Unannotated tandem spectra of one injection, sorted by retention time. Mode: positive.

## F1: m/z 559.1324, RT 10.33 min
(225.051;1)
(226.067;1)
(230.998;1)
(286.999;2)
(371.099;1)
(372.104;2)
(373.111;2)
(374.101;2)
(375.079;1)
(559.132;100)

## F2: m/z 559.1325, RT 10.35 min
(223.061;3)
(251.020;2)
(299.056;2)
(360.226;2)
(373.099;7)
(377.257;2)
(386.734;2)
(417.095;2)
(476.101;2)
(559.130;100)

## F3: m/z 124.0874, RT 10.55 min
(123.961;14)
(124.034;18)
(124.087;100)

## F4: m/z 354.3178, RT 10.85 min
(83.032;8)
(140.014;8)
(204.885;8)
(284.992;8)
(313.294;22)
(316.046;10)
(331.304;39)
(332.305;11)
(352.137;8)
(354.318;100)

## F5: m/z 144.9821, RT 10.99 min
(85.039;9)
(121.966;83)
(122.019;10)
(122.967;15)
(123.964;13)
(131.961;23)
(144.983;100)

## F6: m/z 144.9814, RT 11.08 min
(117.966;12)
(119.960;4)
(121.967;100)
(123.954;7)
(131.961;5)
(144.984;55)

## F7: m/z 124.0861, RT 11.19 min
(123.089;12)
(123.962;8)
(124.035;15)
(124.062;9)
(124.087;100)

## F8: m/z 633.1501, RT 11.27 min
(225.053;1)
(285.017;2)
(299.067;2)
(355.072;2)
(357.064;4)
(371.097;1)
(373.096;3)
(374.097;1)
(447.123;2)
(633.151;100)

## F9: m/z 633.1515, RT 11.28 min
(209.009;2)
(224.064;1)
(225.065;1)
(240.095;1)
(273.911;1)
(371.109;2)
(372.091;1)
(373.097;3)
(631.471;1)
(633.153;100)

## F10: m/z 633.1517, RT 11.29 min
(225.068;2)
(297.085;2)
(299.055;2)
(357.055;2)
(359.076;2)
(373.091;2)
(388.063;3)
(436.105;2)
(548.688;2)
(633.151;100)

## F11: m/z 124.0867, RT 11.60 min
(115.950;4)
(124.089;100)

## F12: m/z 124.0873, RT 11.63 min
(83.061;4)
(124.088;100)

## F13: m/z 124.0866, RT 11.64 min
(123.092;10)
(123.965;14)
(124.042;10)
(124.088;100)

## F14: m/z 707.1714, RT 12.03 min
(190.902;1)
(297.082;2)
(299.062;2)
(355.071;2)
(357.064;1)
(371.103;4)
(373.083;1)
(396.903;1)
(626.924;2)
(707.171;100)

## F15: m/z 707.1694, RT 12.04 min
(225.063;2)
(285.006;1)
(297.077;2)
(299.064;3)
(357.063;1)
(371.108;1)
(372.096;1)
(373.106;2)
(374.104;1)
(707.169;100)

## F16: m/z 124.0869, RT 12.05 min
(83.062;2)
(124.086;100)

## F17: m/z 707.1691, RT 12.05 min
(225.039;5)
(227.018;2)
(227.058;2)
(286.002;2)
(300.066;2)
(301.056;2)
(302.057;2)
(343.011;3)
(373.104;10)
(707.171;100)

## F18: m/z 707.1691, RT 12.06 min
(286.011;2)
(331.252;3)
(371.105;4)
(373.104;3)
(374.090;3)
(430.097;5)
(446.118;3)
(447.120;4)
(667.961;2)
(707.168;100)

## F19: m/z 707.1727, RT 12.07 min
(317.866;4)
(422.179;4)
(423.198;4)
(447.120;11)
(495.824;5)
(519.764;5)
(587.253;5)
(661.294;6)
(685.523;5)
(707.173;100)

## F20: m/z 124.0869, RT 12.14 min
(110.933;3)
(124.086;100)

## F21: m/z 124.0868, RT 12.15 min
(83.063;3)
(124.087;100)

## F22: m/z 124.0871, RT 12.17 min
(122.023;4)
(124.087;100)

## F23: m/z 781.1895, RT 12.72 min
(91.058;4)
(224.061;5)
(299.061;5)
(300.061;5)
(355.070;6)
(356.080;4)
(371.107;7)
(372.100;6)
(373.096;4)
(781.188;100)

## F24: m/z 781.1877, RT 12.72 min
(223.064;4)
(227.035;2)
(285.009;3)
(299.068;3)
(355.067;2)
(357.074;3)
(371.097;5)
(372.107;3)
(431.074;3)
(781.184;100)

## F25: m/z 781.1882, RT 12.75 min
(209.012;9)
(225.042;14)
(299.060;10)
(332.957;11)
(358.072;10)
(371.095;11)
(430.133;12)
(507.102;13)
(779.512;18)
(781.197;100)

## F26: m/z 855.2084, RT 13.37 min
(223.064;9)
(285.006;7)
(355.068;11)
(357.070;6)
(371.101;13)
(372.102;9)
(373.104;13)
(446.120;7)
(447.118;7)
(855.209;100)

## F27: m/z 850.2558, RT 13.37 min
(149.047;37)
(223.060;33)
(225.041;63)
(285.004;79)
(299.062;100)
(355.070;88)
(356.071;39)
(359.026;53)
(371.098;79)
(445.124;50)

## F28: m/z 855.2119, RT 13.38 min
(286.007;10)
(355.065;7)
(356.064;8)
(359.026;6)
(360.034;5)
(371.101;14)
(372.107;6)
(373.098;9)
(446.125;5)
(855.210;100)

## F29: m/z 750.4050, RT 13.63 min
(87.974;5)
(130.073;8)
(387.206;7)
(693.353;22)
(694.358;8)
(695.353;9)
(709.380;100)
(710.385;53)
(711.384;29)
(712.375;17)

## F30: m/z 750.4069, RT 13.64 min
(219.091;5)
(449.128;5)
(471.152;5)
(489.171;5)
(693.349;8)
(709.379;100)
(710.387;43)
(711.382;42)
(712.387;11)
(750.415;5)

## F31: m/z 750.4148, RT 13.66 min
(191.145;5)
(269.098;6)
(471.155;5)
(487.181;5)
(693.351;19)
(694.351;6)
(709.386;100)
(710.385;54)
(711.387;48)
(712.395;10)

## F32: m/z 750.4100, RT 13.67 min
(271.074;4)
(335.072;3)
(387.216;3)
(693.354;15)
(695.353;4)
(709.387;100)
(710.391;48)
(711.387;44)
(712.384;17)
(713.387;5)

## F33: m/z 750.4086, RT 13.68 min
(331.147;5)
(333.069;3)
(387.216;4)
(693.361;7)
(694.358;5)
(695.355;5)
(709.385;100)
(710.388;36)
(711.384;32)
(712.392;11)

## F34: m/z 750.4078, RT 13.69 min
(191.148;6)
(219.099;8)
(331.145;11)
(693.354;22)
(694.353;6)
(695.350;6)
(709.379;100)
(710.384;45)
(711.383;30)
(712.385;18)

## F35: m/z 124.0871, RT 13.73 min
(83.061;3)
(124.087;100)

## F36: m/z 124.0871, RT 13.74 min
(105.951;2)
(124.087;100)

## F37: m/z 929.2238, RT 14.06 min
(223.060;5)
(225.048;5)
(287.011;5)
(300.059;6)
(356.068;6)
(371.100;18)
(372.103;7)
(445.117;9)
(447.126;8)
(929.229;100)

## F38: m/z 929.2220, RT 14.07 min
(286.004;5)
(299.055;5)
(355.069;11)
(356.072;7)
(371.098;8)
(372.100;9)
(429.089;7)
(445.122;5)
(446.116;5)
(929.226;100)

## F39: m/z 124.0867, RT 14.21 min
(122.958;1)
(123.090;15)
(123.965;14)
(124.038;11)
(124.088;100)

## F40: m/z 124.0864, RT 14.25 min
(100.946;2)
(124.086;100)

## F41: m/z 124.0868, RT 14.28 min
(121.961;1)
(124.086;100)

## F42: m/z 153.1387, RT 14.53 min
(152.083;5)
(152.112;12)
(152.136;10)
(153.056;10)
(153.104;20)
(153.138;100)

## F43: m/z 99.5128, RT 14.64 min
(88.005;38)
(89.002;12)
(92.947;4)
(97.010;100)
(98.011;30)

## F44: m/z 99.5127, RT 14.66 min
(76.936;4)
(78.999;13)
(80.002;6)
(84.995;5)
(88.005;28)
(89.001;11)
(96.013;10)
(97.010;100)
(97.133;6)
(98.006;13)

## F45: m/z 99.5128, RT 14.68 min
(78.997;6)
(83.998;5)
(88.006;46)
(89.002;5)
(96.005;4)
(97.010;100)
(97.031;4)
(97.109;4)
(98.007;21)

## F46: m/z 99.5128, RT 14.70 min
(78.000;13)
(87.005;58)
(88.004;30)
(88.025;12)
(90.120;19)
(93.005;22)
(96.009;100)
(97.009;100)
(97.029;38)
(98.008;38)

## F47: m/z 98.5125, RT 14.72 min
(79.022;12)
(86.006;19)
(87.004;100)
(87.082;7)
(88.004;22)
(88.023;9)
(90.947;7)
(91.948;9)
(96.009;59)
(97.011;39)

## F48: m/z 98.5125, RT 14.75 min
(78.000;19)
(86.007;4)
(86.058;2)
(87.005;100)
(88.006;10)
(89.938;4)
(90.953;3)
(95.009;2)
(96.009;93)
(96.049;5)

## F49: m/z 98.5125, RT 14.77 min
(78.001;17)
(86.008;13)
(87.006;100)
(88.003;14)
(90.009;6)
(90.948;11)
(95.015;5)
(96.009;78)
(97.010;26)

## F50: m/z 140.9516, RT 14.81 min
(90.951;36)
(98.966;9)
(99.949;10)
(106.944;10)
(116.986;15)
(118.933;17)
(125.962;10)
(126.971;12)
(131.977;13)
(140.951;100)

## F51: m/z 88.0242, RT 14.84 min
(77.998;32)
(86.008;100)
(86.507;27)

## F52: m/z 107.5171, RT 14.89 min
(86.007;100)
(90.905;31)
(95.013;36)
(99.014;38)

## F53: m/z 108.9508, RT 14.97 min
(77.999;10)
(86.009;8)
(87.005;100)
(88.005;4)
(90.947;9)
(96.010;38)
(99.013;5)
(99.948;13)
(105.014;3)
(106.941;2)

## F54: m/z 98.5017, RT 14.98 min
(81.939;11)
(82.997;7)
(86.005;5)
(87.005;100)
(88.005;5)
(89.970;4)
(90.947;5)
(92.960;4)
(95.012;3)
(96.012;27)

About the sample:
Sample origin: Citrus sinensis
Instrument: maXis 4G
Study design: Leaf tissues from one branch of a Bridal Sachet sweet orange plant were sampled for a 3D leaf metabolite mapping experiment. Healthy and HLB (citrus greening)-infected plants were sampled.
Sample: material: leaf; extract: ethanol (100%)
Title: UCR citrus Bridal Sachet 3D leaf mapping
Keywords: citrus, orange, HLB, greening, leaf
